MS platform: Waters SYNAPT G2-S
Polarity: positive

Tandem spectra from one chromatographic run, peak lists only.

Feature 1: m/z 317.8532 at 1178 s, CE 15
mz 232.924 intens 999, mz 254.882 intens 787, mz 127.056 intens 500, mz 209.878 intens 500, mz 200.837 intens 454, mz 234.870 intens 454, mz 257.860 intens 409, mz 191.829 intens 363, mz 240.889 intens 363, mz 241.988 intens 348, mz 250.840 intens 348, mz 238.873 intens 333, mz 252.880 intens 333, mz 136.931 intens 318

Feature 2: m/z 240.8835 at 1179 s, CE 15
mz 132.940 intens 999, mz 134.171 intens 828, mz 168.924 intens 731, mz 210.882 intens 731, mz 115.976 intens 658, mz 150.913 intens 658, mz 203.827 intens 634, mz 149.908 intens 609, mz 120.897 intens 536, mz 208.876 intens 487, mz 182.920 intens 414, mz 136.906 intens 390, mz 132.903 intens 384, mz 140.871 intens 366

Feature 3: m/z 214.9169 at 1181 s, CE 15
mz 196.895 intens 999, mz 160.066 intens 500, mz 209.049 intens 427, mz 157.885 intens 340, mz 180.926 intens 318

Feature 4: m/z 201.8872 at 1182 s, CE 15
mz 148.921 intens 999

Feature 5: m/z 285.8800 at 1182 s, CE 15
mz 209.872 intens 999, mz 227.884 intens 249, mz 250.906 intens 186, mz 210.876 intens 161, mz 263.315 intens 129, mz 204.831 intens 118, mz 192.861 intens 115, mz 248.833 intens 87, mz 229.871 intens 84, mz 160.878 intens 81, mz 118.923 intens 79, mz 196.888 intens 74, mz 212.884 intens 74, mz 170.047 intens 73

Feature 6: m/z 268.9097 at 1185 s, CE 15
mz 136.059 intens 999, mz 232.867 intens 924, mz 113.153 intens 899, mz 162.912 intens 799, mz 183.091 intens 699, mz 210.870 intens 699, mz 141.920 intens 649, mz 209.871 intens 649, mz 214.878 intens 649, mz 215.855 intens 649, mz 181.106 intens 624, mz 254.108 intens 624, mz 199.930 intens 599, mz 227.914 intens 575

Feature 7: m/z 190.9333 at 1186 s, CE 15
mz 135.045 intens 999, mz 128.903 intens 315, mz 175.920 intens 315, mz 104.956 intens 312, mz 148.036 intens 260, mz 152.918 intens 233, mz 132.903 intens 205, mz 132.908 intens 205

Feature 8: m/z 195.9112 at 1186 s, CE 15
mz 120.952 intens 999, mz 118.922 intens 437, mz 157.890 intens 437, mz 156.965 intens 431, mz 174.987 intens 333, mz 135.057 intens 312, mz 138.951 intens 312

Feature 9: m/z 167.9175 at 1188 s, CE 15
mz 111.000 intens 999, mz 130.952 intens 999, mz 158.805 intens 952, mz 153.908 intens 809, mz 113.051 intens 666

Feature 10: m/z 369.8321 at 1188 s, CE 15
mz 307.339 intens 999, mz 232.018 intens 953, mz 291.800 intens 906, mz 258.838 intens 883, mz 310.848 intens 837, mz 278.818 intens 790, mz 329.801 intens 767, mz 244.795 intens 733, mz 184.907 intens 651, mz 206.193 intens 651, mz 252.813 intens 627, mz 310.835 intens 627, mz 208.825 intens 604, mz 260.121 intens 604

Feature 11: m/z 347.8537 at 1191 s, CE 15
mz 136.064 intens 999, mz 204.835 intens 744, mz 249.838 intens 396, mz 205.834 intens 274, mz 215.840 intens 135, mz 289.836 intens 126, mz 232.869 intens 118, mz 269.036 intens 118, mz 284.842 intens 118, mz 248.824 intens 112, mz 162.005 intens 109, mz 301.842 intens 109, mz 267.845 intens 106, mz 266.837 intens 105

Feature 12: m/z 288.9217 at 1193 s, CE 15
mz 212.873 intens 999, mz 144.865 intens 884, mz 116.929 intens 803, mz 212.882 intens 741, mz 207.856 intens 710, mz 218.856 intens 681, mz 195.871 intens 551, mz 112.904 intens 522, mz 132.905 intens 507, mz 213.899 intens 493, mz 243.109 intens 493, mz 220.905 intens 479, mz 186.856 intens 477, mz 187.889 intens 419

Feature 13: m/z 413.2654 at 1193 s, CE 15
mz 367.270 intens 999, mz 355.803 intens 749, mz 282.874 intens 716, mz 265.804 intens 699, mz 339.834 intens 616, mz 289.253 intens 599, mz 301.800 intens 533, mz 311.212 intens 533, mz 357.800 intens 516, mz 252.831 intens 500, mz 266.287 intens 500, mz 327.731 intens 500, mz 353.761 intens 500, mz 267.845 intens 466

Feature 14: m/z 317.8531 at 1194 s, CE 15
mz 184.894 intens 999, mz 209.074 intens 792, mz 213.841 intens 679, mz 240.909 intens 641, mz 193.846 intens 547, mz 280.845 intens 509, mz 233.838 intens 490, mz 139.891 intens 487, mz 155.084 intens 434, mz 245.182 intens 434, mz 250.821 intens 434, mz 279.826 intens 433, mz 136.064 intens 427, mz 160.884 intens 415

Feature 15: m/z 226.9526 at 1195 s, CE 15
mz 156.892 intens 999, mz 156.886 intens 701, mz 128.908 intens 657, mz 147.911 intens 638, mz 128.941 intens 553, mz 111.015 intens 531, mz 124.024 intens 531, mz 142.935 intens 531, mz 148.949 intens 510, mz 110.904 intens 468, mz 150.917 intens 446, mz 157.890 intens 407, mz 136.929 intens 404, mz 157.895 intens 391

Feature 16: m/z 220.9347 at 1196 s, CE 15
mz 132.905 intens 999, mz 133.912 intens 662, mz 151.925 intens 433, mz 116.910 intens 364, mz 151.911 intens 346, mz 151.919 intens 297, mz 206.934 intens 294, mz 204.083 intens 256, mz 119.049 intens 225, mz 175.146 intens 186, mz 133.906 intens 159, mz 152.923 intens 154, mz 132.840 intens 152, mz 130.908 intens 147

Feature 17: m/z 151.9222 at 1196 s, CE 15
mz 127.051 intens 999, mz 110.923 intens 930

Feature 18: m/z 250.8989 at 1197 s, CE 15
mz 133.911 intens 999, mz 151.923 intens 687, mz 150.912 intens 565, mz 179.184 intens 519, mz 149.907 intens 504, mz 148.910 intens 412, mz 133.916 intens 406, mz 173.862 intens 397, mz 233.838 intens 397, mz 168.901 intens 382, mz 167.876 intens 367, mz 171.859 intens 351, mz 186.937 intens 351, mz 214.852 intens 351

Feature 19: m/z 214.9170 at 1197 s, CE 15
mz 155.861 intens 999, mz 141.866 intens 828, mz 152.901 intens 828, mz 132.906 intens 708, mz 199.032 intens 657, mz 172.866 intens 628, mz 134.898 intens 599, mz 201.835 intens 542, mz 203.066 intens 514, mz 130.925 intens 448, mz 134.913 intens 428

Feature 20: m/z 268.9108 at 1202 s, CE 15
mz 210.878 intens 999, mz 262.244 intens 527, mz 206.906 intens 505, mz 212.871 intens 461, mz 190.878 intens 428, mz 212.897 intens 409, mz 209.884 intens 395, mz 210.885 intens 366, mz 130.930 intens 362, mz 208.903 intens 362, mz 171.862 intens 351, mz 235.854 intens 351, mz 116.934 intens 340, mz 228.891 intens 297

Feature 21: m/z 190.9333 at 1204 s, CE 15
mz 132.904 intens 999, mz 123.924 intens 330, mz 164.929 intens 192, mz 104.960 intens 149, mz 149.988 intens 128, mz 124.914 intens 121, mz 150.913 intens 117, mz 128.942 intens 107, mz 148.144 intens 91, mz 134.891 intens 80

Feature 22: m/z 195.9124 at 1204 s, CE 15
mz 138.968 intens 999, mz 120.955 intens 433, mz 138.952 intens 366, mz 140.961 intens 257, mz 152.061 intens 257, mz 121.953 intens 190, mz 136.933 intens 190, mz 137.902 intens 190, mz 138.962 intens 138

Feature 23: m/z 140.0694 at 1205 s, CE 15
mz 102.951 intens 999

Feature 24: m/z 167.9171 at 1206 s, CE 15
mz 135.012 intens 999, mz 112.957 intens 513

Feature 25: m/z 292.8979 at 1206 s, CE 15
mz 227.887 intens 999, mz 209.878 intens 505, mz 176.890 intens 463, mz 260.848 intens 452, mz 192.871 intens 442, mz 199.884 intens 442, mz 260.887 intens 389, mz 190.921 intens 358, mz 248.883 intens 337, mz 140.068 intens 305, mz 144.870 intens 305, mz 200.829 intens 305, mz 171.876 intens 284, mz 273.902 intens 273

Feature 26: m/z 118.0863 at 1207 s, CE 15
mz 105.367 intens 999, mz 108.235 intens 584

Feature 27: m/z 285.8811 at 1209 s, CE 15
mz 209.872 intens 999, mz 192.869 intens 356, mz 209.866 intens 170, mz 210.875 intens 167, mz 211.877 intens 144, mz 212.874 intens 130, mz 195.850 intens 102, mz 252.945 intens 99, mz 227.846 intens 97, mz 172.861 intens 94, mz 232.899 intens 91, mz 150.914 intens 86, mz 214.885 intens 80, mz 235.846 intens 77

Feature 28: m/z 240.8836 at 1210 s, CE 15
mz 142.228 intens 999, mz 223.890 intens 610, mz 180.894 intens 545, mz 177.856 intens 341

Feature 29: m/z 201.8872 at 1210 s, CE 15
mz 140.916 intens 999, mz 176.070 intens 807, mz 175.086 intens 692

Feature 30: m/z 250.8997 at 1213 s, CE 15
mz 149.908 intens 999, mz 194.916 intens 912, mz 132.905 intens 795, mz 195.135 intens 470, mz 166.913 intens 409, mz 151.919 intens 385, mz 129.880 intens 373, mz 175.902 intens 361, mz 194.908 intens 358, mz 196.089 intens 325, mz 123.890 intens 313, mz 150.915 intens 313, mz 134.903 intens 301, mz 167.876 intens 301

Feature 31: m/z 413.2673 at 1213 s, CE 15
mz 242.055 intens 999, mz 249.837 intens 932, mz 308.830 intens 716, mz 220.131 intens 682, mz 380.239 intens 649, mz 295.810 intens 616, mz 264.809 intens 516, mz 283.819 intens 516, mz 329.804 intens 513, mz 216.003 intens 483, mz 246.767 intens 466, mz 244.802 intens 450, mz 267.802 intens 450, mz 256.854 intens 433

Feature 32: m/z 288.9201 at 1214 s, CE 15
mz 211.870 intens 999, mz 128.874 intens 979, mz 210.873 intens 857, mz 195.867 intens 679, mz 200.846 intens 479, mz 162.909 intens 468, mz 132.908 intens 454, mz 248.879 intens 412, mz 133.903 intens 390, mz 172.866 intens 379, mz 180.867 intens 379, mz 198.889 intens 367, mz 194.878 intens 345, mz 158.895 intens 323

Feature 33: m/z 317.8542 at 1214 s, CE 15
mz 184.888 intens 999, mz 180.901 intens 709, mz 236.879 intens 434, mz 279.828 intens 434, mz 175.885 intens 434, mz 212.871 intens 433, mz 116.930 intens 420, mz 171.879 intens 405, mz 193.837 intens 362, mz 211.850 intens 362, mz 211.885 intens 348, mz 224.852 intens 333, mz 175.833 intens 319, mz 193.889 intens 304

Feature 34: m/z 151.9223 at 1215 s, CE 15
mz 125.409 intens 999, mz 105.646 intens 599, mz 142.124 intens 500, mz 101.481 intens 466

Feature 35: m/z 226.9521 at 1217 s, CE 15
mz 132.904 intens 999, mz 167.915 intens 446, mz 149.908 intens 353, mz 190.940 intens 344, mz 212.861 intens 250, mz 149.903 intens 241, mz 168.192 intens 230, mz 168.926 intens 230, mz 130.909 intens 216, mz 132.888 intens 196, mz 180.947 intens 196, mz 105.071 intens 182, mz 174.904 intens 175, mz 156.892 intens 169

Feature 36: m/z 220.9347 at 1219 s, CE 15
mz 137.062 intens 999, mz 150.916 intens 999, mz 134.916 intens 827, mz 148.989 intens 680, mz 132.905 intens 551, mz 151.918 intens 551

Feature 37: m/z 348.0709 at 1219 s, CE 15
mz 204.831 intens 999, mz 248.825 intens 919, mz 136.059 intens 717, mz 309.799 intens 654, mz 249.837 intens 600, mz 266.834 intens 536, mz 204.836 intens 532, mz 293.828 intens 519, mz 205.832 intens 476, mz 240.862 intens 466, mz 136.064 intens 465, mz 176.904 intens 457, mz 233.864 intens 377, mz 137.861 intens 367

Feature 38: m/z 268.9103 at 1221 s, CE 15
mz 210.883 intens 999, mz 209.874 intens 982, mz 222.916 intens 782, mz 183.093 intens 764, mz 171.856 intens 747, mz 172.857 intens 745, mz 206.906 intens 745, mz 194.881 intens 691, mz 180.918 intens 637, mz 208.881 intens 637, mz 189.910 intens 600, mz 188.851 intens 582, mz 224.913 intens 564, mz 122.887 intens 509

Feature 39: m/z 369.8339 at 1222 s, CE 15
mz 187.884 intens 999, mz 212.852 intens 749, mz 264.799 intens 579, mz 268.840 intens 486, mz 352.834 intens 486, mz 274.857 intens 430, mz 188.862 intens 421, mz 288.857 intens 408, mz 278.841 intens 381, mz 287.847 intens 368, mz 234.923 intens 355, mz 290.886 intens 355, mz 248.827 intens 329, mz 214.805 intens 315

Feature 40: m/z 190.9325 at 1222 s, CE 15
mz 150.915 intens 999, mz 132.903 intens 572, mz 135.044 intens 554, mz 107.049 intens 314, mz 134.944 intens 290, mz 133.911 intens 241, mz 168.924 intens 241, mz 132.908 intens 229, mz 150.907 intens 220, mz 152.916 intens 205, mz 132.898 intens 96

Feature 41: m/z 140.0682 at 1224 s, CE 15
mz 123.664 intens 999, mz 100.957 intens 555

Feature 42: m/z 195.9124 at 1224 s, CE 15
mz 139.954 intens 999, mz 133.912 intens 724, mz 176.102 intens 724, mz 122.085 intens 719, mz 138.949 intens 500, mz 120.956 intens 475, mz 150.917 intens 450, mz 164.149 intens 450, mz 156.962 intens 425, mz 136.895 intens 350

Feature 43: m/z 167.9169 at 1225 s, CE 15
mz 153.788 intens 999, mz 140.258 intens 809, mz 126.127 intens 714

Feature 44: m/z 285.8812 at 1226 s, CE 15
mz 209.874 intens 999, mz 227.882 intens 158, mz 227.887 intens 115, mz 210.872 intens 107, mz 192.868 intens 76, mz 210.880 intens 74, mz 128.896 intens 51, mz 210.125 intens 47, mz 147.904 intens 46, mz 226.898 intens 42, mz 111.891 intens 41, mz 148.921 intens 40, mz 222.913 intens 40, mz 250.907 intens 40

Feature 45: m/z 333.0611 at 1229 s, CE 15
mz 187.829 intens 999, mz 258.888 intens 956, mz 217.845 intens 869, mz 208.840 intens 847, mz 275.836 intens 847, mz 196.888 intens 739, mz 159.150 intens 738, mz 134.911 intens 673, mz 232.836 intens 673, mz 291.363 intens 651, mz 135.004 intens 630, mz 233.848 intens 630, mz 249.830 intens 630, mz 273.866 intens 630

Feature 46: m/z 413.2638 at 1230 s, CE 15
mz 283.815 intens 999, mz 263.825 intens 984, mz 330.817 intens 912, mz 380.747 intens 782, mz 340.771 intens 652, mz 284.862 intens 637, mz 140.070 intens 622, mz 355.803 intens 550, mz 372.799 intens 550, mz 288.784 intens 521, mz 264.836 intens 492, mz 246.833 intens 463, mz 256.853 intens 434, mz 332.816 intens 434

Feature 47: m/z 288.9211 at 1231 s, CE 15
mz 212.872 intens 999, mz 172.859 intens 630, mz 128.874 intens 533, mz 214.881 intens 484, mz 209.871 intens 460, mz 211.877 intens 347, mz 157.876 intens 339, mz 225.029 intens 283, mz 237.891 intens 274, mz 210.882 intens 266, mz 172.866 intens 239, mz 198.862 intens 234, mz 217.832 intens 234, mz 226.843 intens 234

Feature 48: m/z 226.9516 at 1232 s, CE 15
mz 149.907 intens 999, mz 191.849 intens 684, mz 210.883 intens 684, mz 114.953 intens 547, mz 190.936 intens 547, mz 167.916 intens 452, mz 132.901 intens 432, mz 132.905 intens 430, mz 104.959 intens 424, mz 212.125 intens 397, mz 148.924 intens 370, mz 151.911 intens 370, mz 166.935 intens 370, mz 105.905 intens 329

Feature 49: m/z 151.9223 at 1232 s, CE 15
mz 133.996 intens 999, mz 118.049 intens 698, mz 132.004 intens 581

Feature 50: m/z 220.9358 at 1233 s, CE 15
mz 133.912 intens 999, mz 157.898 intens 494, mz 151.923 intens 436, mz 181.041 intens 320, mz 191.070 intens 310, mz 150.915 intens 291, mz 131.916 intens 281, mz 174.941 intens 271, mz 161.880 intens 261, mz 135.931 intens 233, mz 162.908 intens 194, mz 146.918 intens 192, mz 169.935 intens 184, mz 116.910 intens 183

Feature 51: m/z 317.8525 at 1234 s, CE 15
mz 219.098 intens 999, mz 255.860 intens 890, mz 132.904 intens 847, mz 266.046 intens 825, mz 202.895 intens 760, mz 177.826 intens 649, mz 139.889 intens 584, mz 271.858 intens 565, mz 259.900 intens 478, mz 270.831 intens 478, mz 173.886 intens 456, mz 234.869 intens 456, mz 253.865 intens 456, mz 242.809 intens 456

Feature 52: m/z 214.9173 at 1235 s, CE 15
mz 183.032 intens 999, mz 151.925 intens 749, mz 109.929 intens 659, mz 175.036 intens 545, mz 199.927 intens 545, mz 124.963 intens 500, mz 192.049 intens 500, mz 204.831 intens 500, mz 193.006 intens 454, mz 201.044 intens 431, mz 155.946 intens 363, mz 156.863 intens 363, mz 133.912 intens 340, mz 195.772 intens 340

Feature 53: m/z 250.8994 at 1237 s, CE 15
mz 132.905 intens 999, mz 195.806 intens 975, mz 192.974 intens 833, mz 196.144 intens 761, mz 152.146 intens 500, mz 131.905 intens 471, mz 149.908 intens 452, mz 151.921 intens 452, mz 187.862 intens 357, mz 150.920 intens 333

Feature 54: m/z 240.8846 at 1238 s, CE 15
mz 189.883 intens 999, mz 224.892 intens 636, mz 132.906 intens 633, mz 198.095 intens 545, mz 156.867 intens 522, mz 173.862 intens 522, mz 199.931 intens 477, mz 204.901 intens 477, mz 102.092 intens 454, mz 175.079 intens 454, mz 182.167 intens 454

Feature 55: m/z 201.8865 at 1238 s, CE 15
mz 163.923 intens 999, mz 112.925 intens 294, mz 176.024 intens 196, mz 130.909 intens 176, mz 156.945 intens 157

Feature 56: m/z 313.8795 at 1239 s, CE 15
mz 189.847 intens 999, mz 187.835 intens 865, mz 241.836 intens 580, mz 219.947 intens 513, mz 207.837 intens 453, mz 189.834 intens 446, mz 168.945 intens 419, mz 225.872 intens 419, mz 259.220 intens 391, mz 129.889 intens 378, mz 225.846 intens 378, mz 214.247 intens 338, mz 226.884 intens 338, mz 285.851 intens 338

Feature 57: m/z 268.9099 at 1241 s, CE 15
mz 156.888 intens 999, mz 224.914 intens 432, mz 249.829 intens 317, mz 224.906 intens 288, mz 173.868 intens 282, mz 192.873 intens 282, mz 138.864 intens 264, mz 252.907 intens 264, mz 198.928 intens 255, mz 133.979 intens 254, mz 210.885 intens 228, mz 212.884 intens 220, mz 232.865 intens 203, mz 132.908 intens 197

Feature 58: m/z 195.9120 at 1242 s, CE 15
mz 136.927 intens 999, mz 153.069 intens 749, mz 106.953 intens 611, mz 136.906 intens 527, mz 108.053 intens 514, mz 118.920 intens 500, mz 151.925 intens 472, mz 105.068 intens 444, mz 138.965 intens 416, mz 138.956 intens 389

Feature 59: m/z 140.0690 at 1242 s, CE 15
mz 140.069 intens 999, mz 103.414 intens 326

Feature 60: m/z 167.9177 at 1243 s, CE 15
mz 126.157 intens 999, mz 141.816 intens 988, mz 133.885 intens 749, mz 158.149 intens 749

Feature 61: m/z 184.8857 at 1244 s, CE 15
mz 122.958 intens 999, mz 116.128 intens 799, mz 140.966 intens 450, mz 104.960 intens 400, mz 138.968 intens 350

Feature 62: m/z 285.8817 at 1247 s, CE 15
mz 209.875 intens 999, mz 227.885 intens 246, mz 210.877 intens 239, mz 193.871 intens 187, mz 192.867 intens 152, mz 229.872 intens 148, mz 192.873 intens 118, mz 212.872 intens 90, mz 116.934 intens 87, mz 190.867 intens 80, mz 228.156 intens 80, mz 134.942 intens 80, mz 158.923 intens 78, mz 173.902 intens 76

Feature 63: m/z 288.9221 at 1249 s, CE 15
mz 212.869 intens 999, mz 210.876 intens 686, mz 227.828 intens 641, mz 129.880 intens 626, mz 229.883 intens 626, mz 190.852 intens 581, mz 171.862 intens 567, mz 164.877 intens 522, mz 151.898 intens 462, mz 206.865 intens 462, mz 169.091 intens 447, mz 142.003 intens 447, mz 245.076 intens 432, mz 271.304 intens 432

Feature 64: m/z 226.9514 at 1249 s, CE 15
mz 132.906 intens 999, mz 149.905 intens 688, mz 151.040 intens 549, mz 150.916 intens 520, mz 152.872 intens 478, mz 170.914 intens 478, mz 155.861 intens 436, mz 156.886 intens 352, mz 190.934 intens 338, mz 191.846 intens 295, mz 118.920 intens 281, mz 151.914 intens 225, mz 149.911 intens 202, mz 112.926 intens 197

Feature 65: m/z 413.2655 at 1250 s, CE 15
mz 256.843 intens 999, mz 356.766 intens 905, mz 295.752 intens 780, mz 310.792 intens 593, mz 316.842 intens 546, mz 189.845 intens 531, mz 301.144 intens 531, mz 304.760 intens 468, mz 377.787 intens 453, mz 217.808 intens 437, mz 143.081 intens 421, mz 248.802 intens 375, mz 260.763 intens 375, mz 263.754 intens 375

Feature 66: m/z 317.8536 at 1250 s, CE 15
mz 201.836 intens 999, mz 226.813 intens 937, mz 207.869 intens 905, mz 271.848 intens 874, mz 165.039 intens 812, mz 174.866 intens 812, mz 242.906 intens 812, mz 274.857 intens 812, mz 270.847 intens 780, mz 193.836 intens 718, mz 229.886 intens 718, mz 255.867 intens 715, mz 275.332 intens 687, mz 279.207 intens 656

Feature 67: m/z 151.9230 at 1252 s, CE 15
mz 146.437 intens 999, mz 113.769 intens 901, mz 117.712 intens 853, mz 117.072 intens 828, mz 136.814 intens 457, mz 109.612 intens 414, mz 109.757 intens 341, mz 133.929 intens 341

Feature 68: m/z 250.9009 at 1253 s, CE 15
mz 132.903 intens 999, mz 167.914 intens 806, mz 150.914 intens 675, mz 194.909 intens 463, mz 132.908 intens 393, mz 151.924 intens 312, mz 170.868 intens 312, mz 182.919 intens 302, mz 186.874 intens 262, mz 213.787 intens 262, mz 149.908 intens 260, mz 113.968 intens 252, mz 172.869 intens 241, mz 123.045 intens 232

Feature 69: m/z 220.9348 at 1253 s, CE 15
mz 133.910 intens 999, mz 133.111 intens 865, mz 168.924 intens 792, mz 135.046 intens 755, mz 116.909 intens 699, mz 120.927 intens 644, mz 133.916 intens 592, mz 153.911 intens 479, mz 111.893 intens 460, mz 131.914 intens 423, mz 113.907 intens 405, mz 142.922 intens 387, mz 145.947 intens 387, mz 132.904 intens 368

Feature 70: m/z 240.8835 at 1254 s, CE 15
mz 123.936 intens 999, mz 186.897 intens 765, mz 179.878 intens 667, mz 149.907 intens 628, mz 208.875 intens 589, mz 158.896 intens 569, mz 194.919 intens 510, mz 161.916 intens 490, mz 172.863 intens 471, mz 156.892 intens 432, mz 138.875 intens 426, mz 135.920 intens 412, mz 150.916 intens 373, mz 151.919 intens 373

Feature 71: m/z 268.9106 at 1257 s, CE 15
mz 210.884 intens 999, mz 213.268 intens 979, mz 138.915 intens 828, mz 206.905 intens 772, mz 162.911 intens 753, mz 132.075 intens 715, mz 162.044 intens 715, mz 240.934 intens 659, mz 189.869 intens 640, mz 210.876 intens 602, mz 122.949 intens 546, mz 173.873 intens 489, mz 176.892 intens 489, mz 209.873 intens 414

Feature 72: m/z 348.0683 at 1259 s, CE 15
mz 204.834 intens 999, mz 222.847 intens 354, mz 136.060 intens 350, mz 249.833 intens 330, mz 290.849 intens 305, mz 136.066 intens 270, mz 157.118 intens 246, mz 156.892 intens 241, mz 269.907 intens 236, mz 248.828 intens 225, mz 311.828 intens 218, mz 282.813 intens 207, mz 308.952 intens 202, mz 309.799 intens 187

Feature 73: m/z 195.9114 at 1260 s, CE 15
mz 120.953 intens 999, mz 155.875 intens 675, mz 156.894 intens 620, mz 134.944 intens 594, mz 182.145 intens 594, mz 113.897 intens 513, mz 119.968 intens 513, mz 122.942 intens 513, mz 125.867 intens 513, mz 121.117 intens 486, mz 136.897 intens 432, mz 135.043 intens 405, mz 133.907 intens 378, mz 158.962 intens 378

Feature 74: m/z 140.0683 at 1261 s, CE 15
mz 100.934 intens 999

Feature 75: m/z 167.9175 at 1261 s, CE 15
mz 122.959 intens 999, mz 133.079 intens 384, mz 149.909 intens 359

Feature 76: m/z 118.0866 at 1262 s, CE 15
mz 118.085 intens 999

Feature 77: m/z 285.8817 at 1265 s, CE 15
mz 209.873 intens 999, mz 227.884 intens 274, mz 210.880 intens 182, mz 212.867 intens 134, mz 144.871 intens 131, mz 240.841 intens 114, mz 116.130 intens 109, mz 250.902 intens 109, mz 192.870 intens 106, mz 190.932 intens 92, mz 146.097 intens 89, mz 152.906 intens 83, mz 229.881 intens 83, mz 249.799 intens 78

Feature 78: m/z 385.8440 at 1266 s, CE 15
mz 371.809 intens 999, mz 269.856 intens 890, mz 144.931 intens 640, mz 225.800 intens 546, mz 225.938 intens 515, mz 318.831 intens 515, mz 295.849 intens 500, mz 314.287 intens 500, mz 274.863 intens 484, mz 242.874 intens 437, mz 297.853 intens 437, mz 224.910 intens 421, mz 254.844 intens 421, mz 289.795 intens 421

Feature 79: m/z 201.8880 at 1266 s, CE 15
mz 116.934 intens 999, mz 117.002 intens 894, mz 128.910 intens 789, mz 146.914 intens 789, mz 164.921 intens 789

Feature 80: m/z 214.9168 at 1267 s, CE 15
mz 158.935 intens 999, mz 130.933 intens 561, mz 132.905 intens 544, mz 147.035 intens 543, mz 146.938 intens 526, mz 142.917 intens 491, mz 136.870 intens 403, mz 196.872 intens 403, mz 196.891 intens 403, mz 178.890 intens 386, mz 112.116 intens 333, mz 134.944 intens 298, mz 155.861 intens 280, mz 200.966 intens 280

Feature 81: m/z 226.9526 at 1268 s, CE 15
mz 132.905 intens 999, mz 149.908 intens 907, mz 133.905 intens 746, mz 167.920 intens 710, mz 149.904 intens 595, mz 147.910 intens 505, mz 150.905 intens 479, mz 170.923 intens 379, mz 182.878 intens 379, mz 150.913 intens 371, mz 116.983 intens 344, mz 208.945 intens 333, mz 208.894 intens 310, mz 147.928 intens 264

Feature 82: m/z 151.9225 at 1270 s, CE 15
mz 103.377 intens 999

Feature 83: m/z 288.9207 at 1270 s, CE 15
mz 210.877 intens 999, mz 162.910 intens 626, mz 232.904 intens 593, mz 144.870 intens 576, mz 258.969 intens 576, mz 241.030 intens 542, mz 229.875 intens 508, mz 202.851 intens 474, mz 233.828 intens 457, mz 229.884 intens 441, mz 212.877 intens 390, mz 226.885 intens 356, mz 172.935 intens 355, mz 122.948 intens 339

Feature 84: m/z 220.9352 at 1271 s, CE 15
mz 151.925 intens 999, mz 134.900 intens 877, mz 151.920 intens 573, mz 133.915 intens 502, mz 148.920 intens 422, mz 208.122 intens 414, mz 138.152 intens 383, mz 162.905 intens 354, mz 128.060 intens 334, mz 191.002 intens 325, mz 132.905 intens 295, mz 117.057 intens 266, mz 150.915 intens 226, mz 133.166 intens 217

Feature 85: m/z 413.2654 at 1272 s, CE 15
mz 204.833 intens 999, mz 314.303 intens 830, mz 353.770 intens 753, mz 191.896 intens 722, mz 249.837 intens 722, mz 256.844 intens 692, mz 310.376 intens 676, mz 311.836 intens 676, mz 304.759 intens 645, mz 267.789 intens 584, mz 290.802 intens 563, mz 371.767 intens 522, mz 261.770 intens 507, mz 287.308 intens 507

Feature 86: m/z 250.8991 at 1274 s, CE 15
mz 102.928 intens 999, mz 157.922 intens 896, mz 140.047 intens 819, mz 123.117 intens 723, mz 151.130 intens 586, mz 136.064 intens 574, mz 167.918 intens 517, mz 118.931 intens 482

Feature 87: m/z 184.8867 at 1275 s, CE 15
mz 143.274 intens 999

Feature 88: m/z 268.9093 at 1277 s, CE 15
mz 209.876 intens 999, mz 210.883 intens 753, mz 249.288 intens 594, mz 212.839 intens 579, mz 157.105 intens 565, mz 188.909 intens 449, mz 212.872 intens 434, mz 192.873 intens 418, mz 207.025 intens 405, mz 232.902 intens 405, mz 194.877 intens 376, mz 209.890 intens 362, mz 119.941 intens 348, mz 136.061 intens 348

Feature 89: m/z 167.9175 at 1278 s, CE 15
mz 163.041 intens 999, mz 149.905 intens 805

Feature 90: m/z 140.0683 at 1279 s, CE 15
mz 112.516 intens 999, mz 105.296 intens 510, mz 132.080 intens 489, mz 132.327 intens 360, mz 131.993 intens 319

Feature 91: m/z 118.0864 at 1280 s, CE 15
mz 110.853 intens 999
